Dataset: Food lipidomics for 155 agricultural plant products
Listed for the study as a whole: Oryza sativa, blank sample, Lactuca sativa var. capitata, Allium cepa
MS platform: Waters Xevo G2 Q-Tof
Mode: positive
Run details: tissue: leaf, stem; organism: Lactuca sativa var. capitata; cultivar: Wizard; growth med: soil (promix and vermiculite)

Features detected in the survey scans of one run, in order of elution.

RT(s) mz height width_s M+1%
678 1261.128 5.2e2 2 -
678 183.147 3.8e2 6 -
678 688.505 3.5e2 4 -
679 758.579 5.0e2 2 42
679 125.108 3.4e2 3 -
679 715.507 4.2e2 3 -
679 188.959 6.6e2 1 -
679 697.473 5.1e2 2 -
679 338.341 3.6e2 2 -
680 409.392 4.7e2 2 -
680 713.497 3.3e2 3 -
680 894.565 3.3e2 2 -
680 391.288 1.4e3 2 27
680 690.498 7.5e2 3 -
680 536.433 5.6e2 3 -
680 690.520 6.0e2 4 -
680 190.959 7.2e2 4 -
681 1261.107 4.5e2 2 -
681 1262.133 4.3e2 3 -
681 1244.082 3.2e2 3 -
681 691.512 3.8e2 1 -
682 149.932 1.1e3 6 -
682 712.489 8.0e2 4 -
682 714.517 7.2e2 5 -
682 139.120 3.4e2 2 -
682 141.087 4.7e2 2 -
682 167.035 4.6e2 2 -
682 209.078 4.0e2 3 -
682 893.544 7.9e2 4 -
683 690.514 7.0e2 1 -
683 536.445 3.1e2 4 -
683 688.504 3.7e2 1 -
683 1285.994 3.5e2 2 -
683 169.124 5.5e2 2 -
684 147.929 9.3e2 1 -
684 716.532 5.1e2 1 -
684 171.148 4.1e2 2 -
684 139.037 3.6e2 3 -
684 392.280 3.3e2 3 -
684 170.135 7.3e2 3 -
684 128.107 5.9e2 3 -
685 690.504 7.9e2 2 -
685 241.203 3.1e2 3 -
685 782.555 3.1e2 1 -
685 575.496 5.7e2 1 -
686 873.574 3.2e2 2 -
686 149.024 8.3e2 3 -
686 690.487 4.1e2 3 -
686 409.381 3.0e2 2 -
686 714.509 7.2e2 6 -
686 169.133 6.9e2 12 -
686 690.518 5.6e2 2 -
686 1196.156 3.0e2 2 71
686 188.960 8.2e2 7 -
686 871.577 7.7e2 7 -
686 712.485 6.1e2 2 -
686 894.542 3.2e2 2 50
687 170.129 1.1e3 6 -
687 190.955 5.8e2 2 -
687 129.105 3.0e2 3 -
687 1195.134 5.2e2 4 -
687 715.513 4.5e2 4 -
687 756.558 3.9e2 2 -
687 758.573 3.2e2 4 -
687 170.126 1.0e3 3 -
687 690.507 9.5e2 3 -
687 536.436 6.5e2 4 -
687 713.499 6.0e2 2 -
687 207.160 5.6e2 2 -
687 691.496 4.3e2 4 -
688 872.592 5.7e2 2 -
688 716.510 3.1e2 2 -
688 171.132 3.1e2 2 -
689 688.489 3.8e2 3 -
689 1195.140 7.3e2 2 61
689 171.150 6.2e2 2 -
689 894.548 4.4e2 3 -
689 198.160 3.7e2 2 -
689 167.033 5.1e2 2 -
689 171.144 5.1e2 3 -
689 409.388 4.6e2 2 -
690 190.954 8.4e2 2 -
690 712.504 4.3e2 1 -
690 717.443 3.3e2 4 -
690 714.503 8.8e2 2 -
690 125.107 4.1e2 3 -
690 695.475 4.0e2 2 -
690 183.145 3.6e2 4 -
691 279.158 4.2e2 3 -
691 893.553 4.1e2 2 -
691 410.381 3.6e2 2 -
691 188.956 1.2e3 4 -
691 149.931 1.1e3 5 -
691 149.022 7.9e2 5 -
691 871.588 7.8e2 2 -
691 712.478 3.9e2 3 -
691 896.533 4.5e2 2 -
692 873.571 3.0e2 3 -
692 1275.096 3.3e2 2 -
692 872.592 6.2e2 1 -
692 713.506 3.6e2 2 -
693 690.508 8.5e2 3 -
693 409.387 3.8e2 3 -
693 698.483 3.7e2 2 -
693 129.102 3.2e2 4 -
693 167.034 4.9e2 4 -
693 392.283 4.8e2 4 -
693 893.554 3.4e2 2 -
693 758.559 3.3e2 1 -
693 712.494 6.1e2 4 -
694 199.169 3.6e2 2 -
694 716.519 3.3e2 2 -
694 188.959 7.5e2 3 -
694 714.488 5.9e2 5 -
694 125.107 4.9e2 1 -
694 713.489 3.1e2 5 -
694 872.571 4.6e2 2 -
694 151.122 4.6e2 1 -
694 893.521 4.1e2 3 -
695 715.526 6.9e2 1 -
695 713.508 4.9e2 2 -
695 155.119 4.8e2 2 -
695 690.513 7.6e2 4 44
695 873.580 4.0e2 3 -
695 392.289 3.2e2 4 -
696 409.381 4.9e2 2 -
697 279.151 3.3e2 2 -
697 128.105 4.5e2 2 -
697 147.931 1.1e3 9 -
697 139.126 4.4e2 2 -
697 695.470 4.2e2 4 -
697 758.568 3.8e2 3 -
697 241.197 3.8e2 2 -
697 1387.282 3.0e2 1 -
698 149.023 7.2e2 2 -
698 893.545 4.5e2 5 -
698 714.508 1.1e3 6 -
698 536.434 3.6e2 5 -
698 673.488 3.5e2 2 -
698 427.377 4.2e2 2 -
698 715.520 3.8e2 1 -
698 689.497 3.5e2 2 -
698 716.516 3.2e2 3 -
698 183.146 4.7e2 2 -
699 392.284 4.4e2 2 -
699 158.153 6.0e2 3 -
699 129.101 3.9e2 2 -
699 338.338 3.9e2 1 -
699 688.517 3.5e2 1 -
699 691.538 3.5e2 2 -
700 169.134 7.1e2 4 -
700 125.107 3.7e2 3 -
700 690.507 8.1e2 5 -
700 715.500 4.7e2 2 -
700 183.149 3.6e2 2 -
700 716.523 3.5e2 3 -
701 190.957 9.2e2 14 -
701 712.483 4.6e2 3 -
701 392.280 6.2e2 2 -
701 717.467 3.3e2 2 -
701 199.166 3.1e2 2 -
702 712.495 5.6e2 2 -
702 139.121 3.6e2 4 -
702 871.590 5.2e2 2 -
702 147.931 1.3e3 9 -
702 118.086 3.1e2 2 -
702 714.522 5.5e2 3 49
702 183.145 3.1e2 4 -
703 714.506 6.6e2 5 -
703 188.958 9.0e2 4 -
703 871.566 6.8e2 3 -
703 167.036 5.7e2 5 -
703 536.439 4.6e2 2 -
703 758.583 3.7e2 2 -
704 1388.274 4.7e2 1 -
704 893.550 3.9e2 5 -
704 691.528 3.2e2 1 -
704 688.484 5.1e2 3 -
704 188.955 7.5e2 1 -
704 713.506 3.6e2 2 -
705 892.536 3.1e2 1 -
706 758.560 3.4e2 2 -
706 188.959 7.6e2 5 -
706 690.513 8.4e2 2 -
706 190.959 6.6e2 3 -
706 719.461 3.0e2 1 -
706 893.510 3.0e2 2 -
706 129.104 3.7e2 1 -
706 715.501 3.6e2 3 -
706 167.029 3.3e2 5 -
707 167.038 5.2e2 1 -
707 114.088 4.2e2 2 -
707 392.292 4.1e2 1 -
707 710.484 3.4e2 2 -
707 241.201 5.5e2 2 -
707 171.150 4.8e2 2 -
707 894.551 3.6e2 10 -
707 279.162 5.2e2 4 -
708 871.576 8.5e2 9 49
708 712.487 5.9e2 2 -
